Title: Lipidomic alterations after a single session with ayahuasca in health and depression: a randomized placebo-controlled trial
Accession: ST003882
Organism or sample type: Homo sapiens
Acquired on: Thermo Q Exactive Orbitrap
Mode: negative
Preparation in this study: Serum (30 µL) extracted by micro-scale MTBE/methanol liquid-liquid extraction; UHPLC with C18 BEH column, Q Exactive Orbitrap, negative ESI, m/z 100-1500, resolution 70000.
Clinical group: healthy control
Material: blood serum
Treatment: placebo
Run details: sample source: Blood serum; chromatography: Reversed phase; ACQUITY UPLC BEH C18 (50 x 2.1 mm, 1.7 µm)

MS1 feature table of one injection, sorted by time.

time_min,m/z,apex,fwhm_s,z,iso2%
0.08,138.9706,1.1e5,17,-,-
0.08,229.1080,1.0e5,23,-,-
0.08,289.0929,8.1e4,8,-,-
0.09,486.1359,1.2e5,7,-,-
0.09,343.1762,7.7e4,13,-,-
0.09,271.1915,7.4e4,9,-,-
0.10,208.9242,2.9e5,9,-,-
0.10,303.1085,9.4e4,9,-,-
0.10,143.0349,9.2e4,22,-,-
0.10,126.9956,9.1e4,9,-,-
0.10,271.2279,8.7e4,7,-,-
0.10,145.0141,7.6e4,7,-,-
0.12,299.1497,1.2e5,13,-,-
0.12,185.0455,1.1e5,11,-,-
0.12,294.1791,8.2e4,8,-,-
0.12,259.9158,7.8e4,4,-,-
0.13,373.1865,1.2e5,39,-,-
0.13,208.8536,1.1e5,18,-,-
0.13,227.1290,1.1e5,20,-,-
0.13,532.8880,1.0e5,20,-,-
0.13,591.1419,1.0e5,7,-,-
0.13,390.9136,8.4e4,5,-,-
0.14,330.8923,3.6e5,9,-,-
0.14,125.8999,2.2e5,6,-,-
0.14,289.1291,1.2e5,7,-,-
0.14,203.0195,1.2e5,13,-,-
0.14,330.8418,1.1e5,7,-,-
0.14,641.0876,1.0e5,4,-,-
0.14,249.0616,9.5e4,9,-,-
0.14,243.0873,8.8e4,10,-,-
0.14,255.1238,8.5e4,9,-,-
0.15,418.9078,2.4e5,5,-,-
0.15,504.8569,1.8e5,7,-,-
0.15,262.9532,1.4e5,7,-,-
0.15,225.7959,1.2e5,37,-,-
0.15,465.4308,1.2e5,4,-,-
0.15,219.0873,1.1e5,9,-,-
0.15,360.9387,1.0e5,8,-,-
0.15,272.9221,9.7e4,10,-,-
0.15,122.0328,8.5e4,4,-,-
0.15,339.2901,7.9e4,4,-,-
0.15,357.1916,7.0e4,7,-,-
0.16,340.9304,3.8e5,5,-,-
0.16,174.9374,2.7e5,6,-,-
0.16,163.0247,2.7e5,7,-,-
0.16,191.0197,2.7e5,7,-,-
0.16,216.9092,2.5e5,6,-,-
0.16,117.0193,1.1e5,11,-,-
0.16,549.0951,1.0e5,7,-,-
0.16,159.1025,8.4e4,6,-,-
0.16,199.0068,8.3e4,14,-,-
0.18,205.0353,1.8e5,9,-,-
0.18,211.9376,6.9e4,4,-,-
0.19,412.8404,1.3e5,11,-,-
0.19,312.8902,1.0e5,7,-,-
0.19,432.9876,7.5e4,4,-,-
0.20,334.8635,1.1e5,16,-,-
0.20,472.8072,8.1e4,7,-,-
0.21,210.9388,3.8e5,9,-,-
0.21,125.8999,3.1e5,4,-,-
0.21,212.8347,2.1e5,20,-,-
0.21,449.0974,1.5e5,30,-,-
0.21,387.2021,8.4e4,11,-,-
0.21,213.1132,8.1e4,8,-,-
0.21,403.1966,7.0e4,8,-,-
0.22,136.8916,2.8e5,10,-,-
0.22,192.9113,1.6e5,14,-,-
0.22,312.7311,1.2e5,25,-,-
0.22,131.0713,1.1e5,35,-,-
0.22,233.1028,1.0e5,15,-,-
0.22,216.8303,9.7e4,12,-,-
0.22,375.1657,8.3e4,13,-,-
0.22,315.1811,7.8e4,7,-,-
0.22,283.1553,7.7e4,8,-,-
0.22,310.7328,7.1e4,4,-,-
0.24,214.8327,2.3e5,21,-,-
0.24,311.2954,1.1e5,15,-,-
0.24,253.1445,9.8e4,7,-,-
0.24,113.0244,8.0e4,10,-,-
0.24,255.0879,7.2e4,9,-,-
0.25,271.8981,1.4e5,20,-,-
0.25,214.9140,1.2e5,22,-,-
0.25,199.0527,1.1e5,41,-,-
0.25,163.0400,1.0e5,42,-,-
0.25,283.1914,9.8e4,10,-,-
0.26,195.9058,4.4e5,14,-,-
0.26,273.8833,1.8e5,18,-,-
0.26,353.8567,1.1e5,23,-,-
0.26,254.9489,8.6e4,9,-,-
0.27,598.8209,1.9e5,18,-,-
0.27,314.7287,1.1e5,14,-,-
0.27,135.8947,1.1e5,8,-,-
0.27,369.8819,9.0e4,5,-,-
0.28,125.9001,2.8e5,9,-,-
0.28,521.8434,1.7e5,20,-,-
0.28,286.8986,1.3e5,8,-,-
0.28,287.1138,7.5e4,19,-,-
0.30,408.9330,1.5e5,22,-,-
0.30,360.9484,1.3e5,28,-,-
0.30,818.5858,1.1e5,15,-,-
0.30,183.0047,7.1e4,4,-,-
0.30,219.0872,6.9e4,6,-,-
0.31,358.9515,3.1e5,20,-,-
0.32,522.8408,2.9e5,19,-,-
0.32,117.9287,1.0e5,10,-,-
0.32,149.0607,9.8e4,13,-,-
0.33,350.8606,2.7e5,15,-,-
0.35,329.9585,2.3e5,15,-,-
0.35,502.8334,1.9e5,20,1,-
0.35,600.8181,1.2e5,18,-,-
0.35,250.9351,9.6e4,12,-,-
0.35,272.8952,9.5e4,13,-,-
0.35,339.2902,9.2e4,10,-,-
0.35,574.8027,8.4e4,23,-,-
0.36,406.9360,3.1e5,23,-,-
0.36,494.8280,1.8e5,26,-,-
0.36,388.8792,1.2e5,14,-,-
0.36,118.0411,1.1e5,15,-,-
0.36,169.1233,8.1e4,4,-,-
0.36,377.0034,7.8e4,9,-,-
0.37,350.8724,1.2e5,17,-,-
0.37,491.8510,9.1e4,6,-,-
0.37,403.1963,7.1e4,3,-,-
0.38,689.7124,1.2e5,17,-,-
0.38,568.8283,1.2e5,17,-,-
0.38,484.9131,9.0e4,17,-,-
0.38,202.0262,7.7e4,5,-,-
0.39,237.9503,2.9e5,23,-,-
0.39,413.8734,2.1e5,18,-,-
0.39,610.7894,1.3e5,25,-,-
0.39,315.9351,1.2e5,22,-,-
0.39,504.8306,1.1e5,18,-,-
0.39,410.8172,8.5e4,6,-,-
0.39,632.7705,8.0e4,6,-,-
0.39,229.0717,7.3e4,4,-,-
0.40,414.8708,4.5e5,20,-,-
0.40,426.8527,3.5e5,20,-,-
0.40,490.8512,3.4e5,18,-,-
0.40,125.9001,2.5e5,12,-,-
0.40,172.9500,1.2e5,26,-,-
0.40,316.8859,9.8e4,9,-,-
0.40,808.6456,8.5e4,12,-,-
0.40,163.0765,7.8e4,6,-,-
0.42,330.9558,4.4e5,27,-,-
0.42,394.8630,1.7e5,11,-,-
0.42,552.7664,1.5e5,20,-,-
0.42,353.9484,1.0e5,17,-,-
0.42,113.0608,9.7e4,76,-,-
0.42,237.9576,9.5e4,14,-,-
0.42,243.0872,8.9e4,19,-,-
0.43,114.9363,1.5e5,43,-,-
0.43,299.1497,1.1e5,14,-,-
0.43,415.2335,9.7e4,9,-,-
0.43,523.8399,8.1e4,16,-,-
0.43,285.2073,7.6e4,26,-,-
0.44,378.9405,9.4e4,19,-,-
0.44,233.0665,8.7e4,6,-,-
0.44,511.8100,7.6e4,11,-,-
0.45,412.8243,3.1e5,19,-,-
0.45,572.8053,2.2e5,28,1,-
0.45,432.9880,1.4e5,23,-,-
0.45,766.6902,1.3e5,14,-,-
0.45,172.9656,1.3e5,23,-,-
0.45,415.8705,9.1e4,17,-,-
0.45,427.8524,8.8e4,16,-,-
0.45,549.8601,8.2e4,10,-,-
0.45,431.9905,8.0e4,15,-,-
0.47,550.7689,4.1e5,22,-,-
0.47,236.9530,3.4e5,22,-,-
0.47,470.8848,2.2e5,12,-,-
0.47,298.9661,1.3e5,13,-,-
0.47,172.9507,1.1e5,13,-,-
0.47,329.1606,9.8e4,44,-,-
0.48,471.8822,2.0e5,11,-,-
0.48,512.8383,1.7e5,29,1,-
0.48,492.8485,1.5e5,17,-,-
0.48,688.7126,1.5e5,25,-,-
0.48,414.8213,8.5e4,7,-,-
0.49,203.0234,7.2e4,7,-,-
0.50,547.8627,3.0e5,12,-,-
0.50,375.8940,2.4e5,26,-,-
0.50,296.9199,1.2e5,12,-,-
0.50,407.9359,9.7e4,14,-,-
0.50,379.0547,9.3e4,18,-,-
0.50,154.9407,7.9e4,10,-,-
0.50,453.8724,7.7e4,9,-,-
0.50,310.9481,7.1e4,8,-,-
0.52,168.0301,9.7e4,20,-,-
0.52,690.7105,9.5e4,8,-,-
0.52,345.1552,7.5e4,9,-,-
0.53,230.9347,1.9e5,10,-,-
0.53,452.8732,1.4e5,19,-,-
0.53,436.8584,1.4e5,18,-,-
0.53,529.8521,1.1e5,15,-,-
0.53,625.8397,1.0e5,7,-,-
0.53,401.2180,9.7e4,33,-,-
0.53,413.8239,8.8e4,5,-,-
0.53,748.6790,7.2e4,8,-,-
0.53,241.0719,7.0e4,10,-,-
0.54,510.8098,2.4e5,24,-,-
0.54,376.9439,2.2e5,16,-,-
0.54,433.9550,1.9e5,17,-,-
0.54,630.7438,1.4e5,21,-,-
0.54,548.8622,9.7e4,10,-,-
0.54,301.1293,7.2e4,28,-,-
0.54,203.0926,7.1e4,9,-,-
0.55,451.8749,2.8e5,15,-,-
0.55,190.8946,2.0e5,16,-,-
0.55,313.1651,9.6e4,12,-,-
0.55,283.1916,7.6e4,21,-,-
0.55,297.9172,6.9e4,11,-,-
0.56,188.8975,2.5e5,18,-,-
0.56,392.8508,9.8e4,11,-,-
0.57,125.9001,2.1e5,12,-,-
0.57,271.2280,8.1e4,21,-,-
0.57,534.8200,8.1e4,13,-,-
0.57,375.1660,7.6e4,8,-,-
0.57,470.2607,7.1e4,8,-,-
0.59,458.0101,1.6e5,13,-,-
0.60,141.0109,1.5e5,9,-,-
0.60,452.0722,1.2e5,20,-,-
0.61,130.9922,3.1e5,11,-,-
0.61,546.2591,2.1e5,15,-,-
0.61,385.9704,2.0e5,16,1,-
0.61,489.2477,1.1e5,15,-,-
0.61,357.9746,1.0e5,16,-,-
0.61,632.7714,8.2e4,10,-,-
0.61,818.5861,7.8e4,9,-,-
0.61,255.1239,7.5e4,19,-,-
0.62,435.8608,1.5e5,31,-,-
0.62,248.0799,9.0e4,24,-,-
0.64,307.9931,3.3e5,17,-,-
0.64,356.9768,1.9e5,17,-,-
0.65,376.8913,1.1e5,19,-,-
0.66,225.1132,9.9e4,17,-,-
0.66,254.9066,8.0e4,16,-,-
0.66,117.0557,7.8e4,4,-,-
0.66,146.9597,7.7e4,4,-,-
0.66,139.0231,7.7e4,5,-,-
0.66,547.2603,7.5e4,11,-,-
0.66,229.1079,7.1e4,7,-,-
0.70,654.8081,1.0e5,23,-,-
0.70,253.1444,7.3e4,29,-,-
0.71,141.0109,2.6e5,10,-,-
0.71,147.9629,1.0e5,7,-,-
0.71,240.9454,7.2e4,9,-,-
0.75,134.8651,4.5e5,4,-,-
0.75,424.8562,4.1e5,4,-,-
0.75,212.9284,4.0e5,4,-,-
0.75,260.8733,3.9e5,4,-,-
0.75,224.8035,2.9e5,3,-,-
0.75,336.8934,2.6e5,4,-,-
0.75,169.8339,2.4e5,3,-,-
0.75,269.9009,2.2e5,4,-,-
0.75,234.8592,2.2e5,3,-,-
0.75,368.8823,2.0e5,4,-,-
0.75,136.8632,2.0e5,3,-,-
0.75,167.8367,1.9e5,4,-,-
0.75,165.0053,1.8e5,4,-,-
0.75,274.8968,1.7e5,4,-,-
0.75,140.9864,1.5e5,8,-,-
0.75,238.8914,1.5e5,4,-,-
0.75,194.9275,1.4e5,4,-,-
0.75,334.8633,1.2e5,5,-,-
0.75,181.0002,1.2e5,3,-,-
0.75,359.1710,1.1e5,37,-,-
0.75,372.8860,1.1e5,5,-,-
0.75,350.8498,9.8e4,7,-,-
0.75,183.0046,8.6e4,44,-,-
0.75,390.8425,8.2e4,4,-,-
0.75,217.0716,8.2e4,7,-,-
0.75,276.9313,8.1e4,4,-,-
0.75,259.0824,7.4e4,4,-,-
0.76,118.9695,3.7e5,6,-,-
0.76,203.0020,3.6e5,4,-,-
0.76,223.9846,3.4e5,4,-,-
0.76,245.0488,3.3e5,4,-,-
0.76,176.9007,3.2e5,3,-,-
0.76,115.0037,2.9e5,4,-,-
0.76,154.9187,2.9e5,4,-,-
0.76,216.9094,2.4e5,4,-,-
0.76,426.8527,2.4e5,4,-,-
0.76,258.9035,2.3e5,4,-,-
0.76,259.0283,1.9e5,4,-,-
0.76,520.8439,1.8e5,3,-,-
0.76,192.9585,1.7e5,5,-,-
0.76,430.9906,1.7e5,4,-,-
0.76,425.0534,1.6e5,5,-,-
0.76,142.9097,1.5e5,10,-,-
0.76,125.8998,1.4e5,5,-,-
0.76,307.0822,1.4e5,4,-,-
0.76,220.9414,1.3e5,4,-,-
0.76,153.0192,1.2e5,5,-,-
0.76,502.8332,1.2e5,3,-,-
0.76,360.9484,1.1e5,3,-,-
0.76,130.9572,1.1e5,4,-,-
0.76,255.0875,1.0e5,7,-,-
0.76,290.8835,9.0e4,9,-,-
0.76,118.0411,8.9e4,28,-,-
0.76,202.9969,7.6e4,6,-,-
0.76,175.0610,7.6e4,3,-,-
0.77,519.2400,2.4e5,4,-,-
0.77,140.9128,2.2e5,7,-,-
0.77,628.7459,1.3e5,3,-,-
0.77,314.8890,1.3e5,4,-,-
0.77,230.9164,9.8e4,16,-,-
0.77,575.2706,9.6e4,6,-,-
0.77,227.0924,9.0e4,23,-,-
0.77,239.9795,8.8e4,4,-,-
0.77,254.9495,8.3e4,7,-,-
0.77,203.0925,7.4e4,13,-,-
0.77,417.3220,7.2e4,48,-,-
0.78,282.9482,4.4e5,8,-,-
0.78,367.1584,4.3e5,5,1,-
0.78,141.0110,3.5e5,6,-,-
0.78,204.9464,2.5e5,4,-,-
0.78,271.9848,2.0e5,4,-,-
0.78,117.0194,1.8e5,5,-,-
0.78,131.0350,1.4e5,7,-,-
0.78,251.9986,1.2e5,4,-,-
0.78,350.0274,1.1e5,5,-,-
0.78,303.1449,7.3e4,15,-,-
0.80,369.1740,3.3e5,5,-,-
0.80,315.1449,3.1e5,5,-,-
0.80,206.9435,1.9e5,3,-,-
0.80,364.9510,1.6e5,5,-,-
0.80,397.2050,1.2e5,3,-,-
0.80,181.0506,1.1e5,8,-,-
0.80,117.0558,9.4e4,7,-,-
0.81,185.0818,3.4e5,7,-,-
0.81,445.2077,1.4e5,5,-,-
0.81,128.0354,9.1e4,7,-,-
0.81,345.1555,8.1e4,23,-,-
0.81,452.0720,7.2e4,11,-,-
0.82,297.0078,1.5e5,29,-,-
0.82,146.9597,1.3e5,3,-,-
0.82,159.1025,1.2e5,22,-,-
0.82,212.8346,1.1e5,6,-,-
0.82,137.0356,7.3e4,4,-,-
0.82,213.1132,7.1e4,20,-,-
0.82,293.9455,6.9e4,6,-,-
0.83,146.9598,1.6e5,7,-,-
0.83,240.9453,1.3e5,24,-,-
0.83,327.0004,1.1e5,30,-,-
0.83,257.0519,9.2e4,21,-,-
0.84,418.9128,3.1e5,35,-,-
0.84,500.9158,1.2e5,21,-,-
0.84,145.0869,1.1e5,6,-,-
0.84,214.8327,1.0e5,27,3,-
0.84,149.0607,9.9e4,18,-,-
0.84,616.8228,7.2e4,21,-,-
0.84,398.9274,7.0e4,12,-,-
0.86,255.9602,2.5e5,32,-,-
0.86,140.9718,2.4e5,17,-,-
0.86,144.0276,2.3e5,5,-,-
0.86,125.9002,1.4e5,4,-,-
0.86,131.0713,1.2e5,24,-,-
0.86,165.0408,8.5e4,9,-,-
0.86,284.9904,8.3e4,28,-,-
0.86,146.9181,8.0e4,27,-,-
0.86,203.0232,6.9e4,32,-,-
0.87,336.9096,3.5e5,38,-,-
0.87,242.1761,2.9e5,5,-,-
0.87,309.1708,1.8e5,4,-,-
0.87,449.1500,1.3e5,5,-,-
0.87,373.0103,1.2e5,16,-,-
0.87,345.0154,1.2e5,22,-,-
0.87,220.1466,1.1e5,4,-,-
0.87,228.1604,1.0e5,4,-,-
0.87,447.1343,9.6e4,4,-,-
0.87,311.1402,9.5e4,6,-,-
0.87,197.1184,7.7e4,6,-,-
0.88,236.1053,3.9e5,5,-,-
0.88,378.1534,2.3e5,4,-,-
0.88,181.0094,2.0e5,21,-,-
0.88,463.0122,1.1e5,28,-,-
0.88,176.9836,1.1e5,24,-,-
0.88,128.0046,9.6e4,57,-,-
0.88,146.9827,8.2e4,6,-,-
0.88,457.1824,7.1e4,3,-,-
0.89,144.0276,2.4e5,4,-,-
0.89,221.1546,2.2e5,5,-,-
0.89,269.1313,2.0e5,5,-,-
0.89,174.0019,1.8e5,8,-,-
0.89,195.1390,1.8e5,4,-,-
0.89,469.0288,1.5e5,21,-,-
0.89,396.8762,1.3e5,35,-,-
0.89,440.9490,1.2e5,20,-,-
0.89,254.9066,1.2e5,41,-,-
0.89,364.9283,8.4e4,8,-,-
0.89,141.0274,8.1e4,11,-,-
0.89,339.2901,7.1e4,28,-,-
0.91,358.9455,2.9e5,27,-,-
0.91,416.8838,8.8e4,19,-,-
0.91,543.2836,8.4e4,10,-,-
0.91,329.2332,7.7e4,5,-,-
0.91,150.9888,7.1e4,41,-,-
0.92,291.0077,2.3e5,30,-,-
0.92,256.9579,1.9e5,33,-,-
0.92,151.0260,1.4e5,4,-,-
